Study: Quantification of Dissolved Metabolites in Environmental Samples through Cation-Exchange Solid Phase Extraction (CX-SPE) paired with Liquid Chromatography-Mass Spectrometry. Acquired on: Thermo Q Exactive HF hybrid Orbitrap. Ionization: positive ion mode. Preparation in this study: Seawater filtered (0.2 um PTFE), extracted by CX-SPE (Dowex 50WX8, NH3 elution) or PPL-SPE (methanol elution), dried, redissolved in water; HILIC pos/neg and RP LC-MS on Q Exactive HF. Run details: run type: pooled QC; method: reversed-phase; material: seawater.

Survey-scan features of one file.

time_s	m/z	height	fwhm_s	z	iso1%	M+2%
565	257.168	7.0e4	9	-	-	-
565	376.249	6.5e4	3	-	-	-
565	202.070	7.4e4	2	-	-	-
565	237.128	3.5e5	3	1	21	-
565	328.191	1.7e5	3	1	25	-
565	222.583	1.7e5	3	2	27	-
566	382.057	5.3e5	4	1	21	8
566	288.253	2.5e5	4	1	21	-
566	170.096	1.1e5	7	-	-	-
566	305.115	1.0e5	3	-	-	-
566	166.065	1.2e5	373	-	-	-
566	209.077	1.3e5	1	-	-	-
567	336.254	7.2e4	11	-	-	-
567	437.175	1.3e5	4	-	-	-
567	392.243	2.7e5	3	1	24	-
567	301.180	1.9e5	3	1	23	-
568	472.212	1.3e5	4	1	35	-
568	488.226	3.3e5	7	1	28	-
568	111.021	3.0e5	7	-	-	-
568	209.077	1.2e5	4	-	-	-
570	447.199	1.0e5	7	-	-	-
570	436.270	1.2e5	3	1	30	-
570	410.052	1.1e5	4	1	32	-
570	410.160	6.6e4	4	1	31	-
570	95.050	3.6e5	25	-	-	-
570	265.180	9.1e4	4	-	-	-
571	332.041	7.0e4	3	-	-	-
571	480.296	6.2e4	3	-	-	-
572	111.021	3.0e5	6	-	-	-
572	524.323	7.9e4	3	-	-	-
573	143.011	2.9e5	379	-	-	-
573	167.549	1.4e5	35	-	-	-
573	289.134	9.8e4	2	-	-	-
573	334.192	8.8e4	3	1	28	-
573	315.196	1.6e5	4	1	21	-
573	214.253	1.2e5	4	-	-	-
573	319.133	8.1e4	5	-	-	-
574	430.202	3.0e5	3	1	27	-
574	267.091	1.6e5	3	2	32	-
574	297.083	1.3e5	3	-	-	-
574	209.077	1.2e5	30	-	-	-
574	337.075	8.2e4	3	-	-	-
574	197.537	7.9e4	3	-	-	-
574	223.064	2.5e5	3	-	-	-
574	568.349	8.1e4	3	-	-	-
574	222.549	6.2e4	5	-	-	-
574	218.050	9.8e4	3	-	-	-
575	437.194	4.1e5	3	1	26	-
575	514.317	3.2e5	3	1	35	-
575	247.596	2.1e5	3	2	24	-
575	119.086	1.9e5	3	-	-	-
575	135.081	7.9e4	3	-	-	-
575	612.375	6.3e4	3	1	40	-
575	499.165	6.1e4	2	-	-	-
575	268.110	2.0e5	3	2	26	-
575	281.139	1.1e5	3	-	-	-
575	453.168	9.8e4	3	1	35	-
575	488.099	6.9e4	3	-	-	-
575	102.041	6.4e4	3	-	-	-
576	303.196	8.8e4	3	-	-	-
576	297.243	6.5e4	4	-	-	-
576	283.133	3.2e5	3	1	22	-
576	265.123	1.9e5	3	1	21	-
576	440.171	8.9e4	3	-	-	-
576	331.133	1.2e5	5	1	28	-
577	188.564	3.6e5	2	-	-	-
577	251.164	1.4e5	3	-	-	-
577	352.155	9.0e4	5	-	-	-
577	277.217	8.3e4	6	-	-	-
577	222.584	8.0e4	3	-	-	-
578	102.092	1.6e5	8	-	-	-
579	534.256	1.6e5	3	1	25	-
579	219.113	1.1e5	3	-	-	-
579	562.287	7.3e4	3	-	-	-
579	517.229	8.4e4	3	-	-	-
579	297.073	1.7e5	5	1	15	-
580	327.159	1.2e5	3	1	23	-
580	188.564	3.7e5	13	-	-	-
580	317.212	2.7e5	4	1	25	-
580	539.211	6.2e4	3	-	-	-
581	329.215	7.9e4	11	-	-	-
581	488.207	6.5e4	3	-	-	-
581	102.092	1.6e5	4	-	-	-
581	222.549	6.2e4	11	-	-	-
581	468.166	8.3e4	4	-	-	-
582	256.227	1.1e5	7	-	-	-
582	404.265	9.8e4	5	-	-	-
583	355.238	2.4e5	3	1	20	-
583	219.138	1.1e5	3	-	-	-
583	283.133	1.8e5	3	1	21	-
583	299.258	1.3e5	3	-	-	-
583	281.248	1.3e5	3	-	-	-
583	336.311	9.0e4	3	-	-	-
584	291.253	1.9e5	3	1	17	-
584	313.235	1.3e5	3	-	-	-
584	265.123	1.0e5	3	-	-	-
584	433.184	7.1e4	5	-	-	-
584	149.060	5.5e5	3	1	9	-
584	337.105	3.9e5	3	1	20	-
584	308.280	3.4e5	3	1	16	-
584	279.207	3.0e5	4	1	19	-
584	360.181	2.8e5	4	1	24	-
584	332.150	1.8e5	4	1	24	-
584	315.123	1.5e5	4	1	21	-
584	488.099	1.1e5	7	-	-	-
585	474.210	3.7e5	4	1	24	-
585	410.160	7.2e4	6	1	29	-
585	267.091	7.3e4	3	-	-	-
586	430.202	2.1e5	4	1	32	-
586	437.175	9.9e4	3	1	27	-
586	335.279	2.5e5	3	1	21	-
586	230.248	8.3e4	3	-	-	-
587	357.261	1.2e5	3	-	-	-
587	94.546	1.1e5	6	-	-	-
587	380.337	8.2e4	3	-	-	-
587	472.212	7.5e4	3	-	-	-
587	239.623	1.8e5	3	2	29	-
587	165.068	1.0e5	347	-	-	-
588	379.306	1.4e5	3	1	23	-
588	279.232	1.3e5	3	1	19	-
588	218.130	8.9e4	3	-	-	-
588	332.280	1.7e5	3	1	19	-
588	297.243	1.4e5	4	1	22	-
588	356.280	7.5e4	3	-	-	-
588	331.230	2.8e5	7	1	21	-
588	401.288	1.2e5	4	-	-	-
588	315.253	1.1e5	3	1	24	-
588	281.118	9.1e4	3	-	-	-
588	337.235	6.9e4	3	-	-	-
589	440.359	3.4e5	3	1	25	-
589	111.021	3.0e5	15	-	-	-
589	299.034	8.7e4	5	-	-	-
589	291.253	7.9e4	3	-	-	-
590	484.385	9.2e4	3	1	37	-
590	239.107	4.4e5	3	1	16	-
590	299.258	1.5e5	3	1	19	-
590	281.248	7.7e4	2	-	-	-
590	219.138	8.4e4	3	-	-	-
591	303.232	6.4e4	5	-	-	-
592	102.092	1.5e5	7	-	-	-
592	267.172	6.1e4	3	-	-	-
593	140.015	8.4e4	364	-	-	-
593	488.099	8.1e4	5	1	26	-
593	281.118	1.3e5	3	1	22	-
593	263.107	1.9e5	4	1	23	-
593	410.052	7.4e4	5	-	-	-
594	200.201	1.5e5	3	-	-	-
594	124.041	1.0e5	11	-	-	-
594	313.180	9.7e4	3	-	-	-
594	470.233	8.1e4	4	1	35	-
594	461.215	7.7e4	5	-	-	-
595	502.242	2.0e5	5	1	29	-
595	135.097	9.6e4	4	-	-	-
595	315.253	1.3e5	6	-	-	-
595	352.155	8.2e4	8	-	-	-
595	314.184	7.7e4	3	-	-	-
595	218.130	7.2e4	6	-	-	-
595	442.202	2.0e5	5	1	33	-
596	468.166	7.0e4	4	-	-	-
596	95.050	3.0e5	7	-	-	-
597	94.546	1.2e5	3	-	-	-
597	104.532	7.7e4	193	-	-	-
597	267.091	7.8e4	4	-	-	-
597	430.202	3.4e5	3	1	28	-
598	371.093	3.8e5	9	1	22	10
598	239.623	7.2e4	4	-	-	-
598	109.042	6.2e4	52	-	-	-
598	246.578	7.8e4	3	-	-	-
599	274.036	2.3e5	5	1	20	15
599	302.306	1.8e5	8	-	-	-
599	167.994	1.4e5	14	-	-	-
601	218.102	1.1e5	3	2	30	-
601	440.175	7.1e4	3	-	-	-
602	458.197	1.7e5	6	1	31	-
602	102.092	1.5e5	6	-	-	-
603	111.021	2.8e5	4	-	-	-
603	380.150	1.3e5	4	1	30	-
604	408.181	6.8e4	4	-	-	-
604	209.077	1.2e5	6	-	-	-
605	94.546	1.3e5	6	-	-	-
606	111.021	3.0e5	6	-	-	-
606	124.041	1.1e5	23	-	-	-
607	188.564	3.7e5	10	-	-	-
607	285.112	2.6e5	3	1	24	-
607	102.092	1.6e5	4	-	-	-
607	319.227	1.5e5	4	1	21	-
608	488.226	3.1e5	4	1	29	-
608	371.093	3.1e5	5	1	23	10
608	255.232	9.1e4	5	-	-	-
608	209.077	8.8e4	3	-	-	-
608	336.253	6.9e4	4	-	-	-
609	347.215	2.1e5	4	1	25	-
609	94.546	9.7e4	4	-	-	-
609	102.027	6.7e4	4	-	-	-
609	447.199	8.9e4	5	-	-	-
609	325.238	7.7e4	3	-	-	-
610	279.232	7.6e4	8	-	-	-
610	258.279	1.9e5	3	1	18	-
610	209.077	1.1e5	4	-	-	-
612	293.211	6.7e4	9	-	-	-
613	536.244	7.0e4	4	1	34	-
613	319.227	2.9e5	4	1	22	-
613	437.175	6.4e4	5	-	-	-
614	221.117	1.2e5	3	-	-	-
614	147.044	7.2e4	3	-	-	-
614	277.180	5.5e5	3	1	20	-
614	458.197	1.4e5	6	-	-	-
614	219.607	6.7e4	2	-	-	-
614	259.170	6.1e4	3	-	-	-
615	313.228	6.4e4	4	-	-	-
616	209.077	1.2e5	26	-	-	-
616	95.050	2.7e5	4	-	-	-
616	442.202	1.6e5	3	1	33	-
616	102.092	1.6e5	40	-	-	-
616	103.532	7.0e4	46	-	-	-
617	399.251	2.5e5	3	1	23	-
617	318.301	1.5e5	3	1	17	-
617	102.041	6.6e4	7	-	-	-
618	358.980	9.5e4	8	-	-	-
618	188.564	3.7e5	7	-	-	-
618	322.296	1.7e5	3	1	20	-
618	148.025	1.3e5	4	-	-	-
618	305.269	1.4e5	3	-	-	-
619	94.546	1.2e5	11	-	-	-
619	309.206	7.9e4	4	-	-	-
619	261.243	7.5e4	3	-	-	-
619	327.251	6.5e4	3	-	-	-
620	388.212	9.1e4	4	-	-	-
620	296.971	2.5e5	390	-	-	-
620	163.075	1.9e5	3	-	-	-
620	365.136	8.7e4	3	-	-	-
620	343.154	8.5e4	3	-	-	-
620	152.036	7.4e4	270	-	-	-
621	278.910	1.0e5	391	-	-	-
621	380.150	8.9e4	6	-	-	-
621	95.050	2.6e5	2	-	-	-
622	362.306	6.3e4	7	-	-	-
622	111.021	3.0e5	17	-	-	-
622	293.175	1.4e5	3	1	23	-
622	356.280	1.0e5	3	1	24	-
622	430.244	8.4e4	6	-	-	-
622	470.197	7.8e4	7	-	-	-
622	275.201	6.8e4	14	-	-	-
622	312.254	6.3e4	3	-	-	-
623	95.050	2.5e5	6	-	-	-
623	442.202	1.5e5	3	1	34	-
623	124.041	9.9e4	14	-	-	-
623	103.032	2.4e5	384	-	-	-
623	470.233	6.1e4	4	-	-	-
624	188.564	3.3e5	3	-	-	-
624	216.096	1.1e5	36	-	-	-
624	536.244	6.2e4	5	1	40	-
624	271.227	3.8e5	4	1	17	-
625	94.546	1.1e5	12	-	-	-
626	300.290	6.2e4	3	-	-	-
626	219.175	2.1e5	4	1	18	-
627	380.078	8.0e4	4	-	-	-
627	249.185	2.7e5	3	1	18	-
628	293.212	1.6e5	4	1	20	-
628	95.050	2.4e5	2	-	-	-
629	219.115	7.1e4	3	-	-	-
629	188.564	3.6e5	6	-	-	-
629	502.242	2.1e5	3	1	29	-
630	461.215	7.3e4	4	-	-	-
630	402.250	6.7e4	13	-	-	-
630	95.050	2.4e5	1	-	-	-
631	302.154	4.7e5	3	1	23	-
631	437.175	6.2e4	7	-	-	-
632	327.253	2.2e5	5	1	23	-
632	347.212	1.2e5	3	1	27	-
633	512.417	3.7e5	3	1	36	6
633	556.443	2.3e5	3	1	26	-
633	600.469	9.4e4	3	1	25	-
633	468.390	5.2e5	3	1	23	-
633	327.078	3.7e5	3	1	19	-
633	372.136	1.3e5	3	1	26	-
633	124.041	1.0e5	13	-	-	-
634	424.364	4.6e5	3	1	25	-
634	437.215	1.5e5	3	1	25	-
634	336.311	1.3e5	4	1	18	-
634	429.319	7.0e4	4	-	-	-
634	188.564	3.2e5	8	-	-	-
634	380.337	3.1e5	3	1	22	-
634	407.051	2.7e5	11	1	28	9
634	311.164	1.2e5	3	-	-	-
635	111.021	2.9e5	9	-	-	-
635	171.006	2.2e5	398	-	-	-
635	281.248	8.4e4	6	-	-	-
635	363.311	6.6e4	5	-	-	-
635	406.057	1.9e5	10	-	-	-
636	293.211	1.4e5	5	1	20	-
636	269.190	1.2e5	3	1	25	-
636	288.232	1.4e5	4	1	24	-
636	453.257	7.6e4	3	-	-	-
637	95.050	2.6e5	22	-	-	-
638	233.194	3.7e5	3	1	14	-
639	94.546	1.3e5	4	-	-	-
639	343.154	3.8e5	7	1	23	-
640	365.136	4.9e5	7	1	21	-
640	279.159	4.6e5	6	1	16	-
640	388.212	4.3e5	7	1	23	-
640	360.181	2.9e5	5	-	-	-
640	486.192	6.5e4	7	-	-	-
640	301.141	1.2e5	6	-	-	-
640	105.034	1.0e5	8	-	-	-
640	188.564	3.1e5	3	-	-	-
641	502.349	7.1e4	4	2	50	-
641	361.184	6.7e4	6	-	-	-
641	232.081	6.1e4	6	-	-	-
641	277.180	1.1e5	4	1	21	-
641	556.443	7.3e4	4	1	33	-
642	103.038	1.1e5	296	-	-	-
642	512.416	1.1e5	4	1	39	-
642	219.607	1.1e5	3	-	-	-
642	480.336	9.0e4	6	2	54	-
642	324.217	1.1e5	6	-	-	-
642	458.322	8.2e4	6	2	49	-
643	468.390	1.1e5	3	1	26	-
643	205.086	6.4e4	3	-	-	-
643	271.206	1.8e5	4	1	28	-
643	228.232	1.1e5	5	-	-	-
643	285.112	7.9e4	5	-	-	-
644	424.364	1.6e5	4	1	25	-
644	634.453	6.8e4	6	1	41	-
644	380.338	1.7e5	3	1	22	-
645	336.311	1.8e5	3	1	25	-
645	319.285	1.1e5	3	1	26	-
645	124.041	9.9e4	9	-	-	-
645	363.311	7.8e4	3	-	-	-
645	341.267	6.4e4	4	-	-	-
645	115.016	1.7e5	319	-	-	-
646	546.401	9.5e4	6	-	-	-
646	404.135	6.8e4	3	-	-	-
646	475.298	6.6e4	3	-	-	-
646	590.427	8.4e4	6	1	30	-
646	347.212	3.8e5	3	1	26	-
646	275.258	9.0e4	4	-	-	-
646	211.581	6.9e4	4	-	-	-
647	111.021	3.2e5	31	-	-	-
647	502.374	9.9e4	6	1	28	-
647	331.226	6.3e4	6	-	-	-
648	420.290	1.2e5	3	1	37	-
648	91.030	1.1e5	116	-	-	-
648	458.348	1.1e5	5	1	30	-
648	182.033	7.2e4	278	-	-	-
648	370.296	1.9e5	6	1	24	-
648	188.564	3.4e5	7	-	-	-
648	414.322	1.6e5	5	1	25	-
649	281.169	8.9e4	3	-	-	-
649	208.117	6.6e4	6	-	-	-
649	238.199	7.2e4	4	-	-	-
650	360.275	2.9e5	6	1	22	-
650	111.541	2.0e5	116	-	-	-
650	333.106	1.1e5	4	-	-	-
650	332.295	1.1e5	9	-	-	-
650	365.230	7.4e4	5	-	-	-
650	375.251	6.4e4	6	-	-	-
651	326.269	7.0e4	6	-	-	-
651	389.112	5.2e5	3	1	23	17
651	297.083	2.2e5	3	-	-	-
651	223.064	1.8e5	3	-	-	-
651	190.072	9.5e4	3	-	-	-
651	411.094	2.1e5	3	1	27	22
651	434.170	1.4e5	3	1	26	-
651	406.139	1.4e5	3	-	-	-
651	371.102	1.2e5	3	-	-	-
651	234.546	7.4e4	2	-	-	-
653	548.244	6.6e4	4	-	-	-
653	267.175	1.9e5	4	1	19	-
653	188.564	3.7e5	7	-	-	-
653	570.458	2.0e5	4	-	-	-
654	95.050	2.1e5	12	-	-	-
654	614.484	6.3e4	5	-	-	-
654	102.092	1.6e5	7	-	-	-
654	209.077	1.2e5	18	-	-	-
654	232.170	6.6e4	3	-	-	-
655	526.432	4.2e5	4	1	34	-
656	94.546	1.1e5	14	-	-	-
656	216.096	1.2e5	89	-	-	-
656	330.337	7.1e4	5	-	-	-
656	205.086	2.4e5	3	1	15	-
656	332.965	2.0e5	4	1	17	-
656	343.097	1.3e5	3	-	-	-
656	124.041	9.9e4	8	-	-	-
656	351.100	9.1e4	3	-	-	-
656	217.075	7.2e4	2	-	-	-
656	487.361	6.7e4	5	-	-	-
656	250.072	6.6e4	3	-	-	-
657	190.050	2.3e5	4	-	-	-
657	412.249	1.2e5	3	1	27	-
657	330.170	7.4e4	3	-	-	-
657	188.564	3.0e5	3	-	-	-
657	443.335	1.1e5	5	-	-	-
657	421.353	1.0e5	3	-	-	-
657	265.253	8.0e4	3	-	-	-
658	283.263	4.2e5	3	1	19	-
658	297.243	2.5e5	7	-	-	-
658	102.092	1.6e5	17	-	-	-
658	271.206	7.5e4	4	-	-	-
658	231.654	7.1e4	3	-	-	-
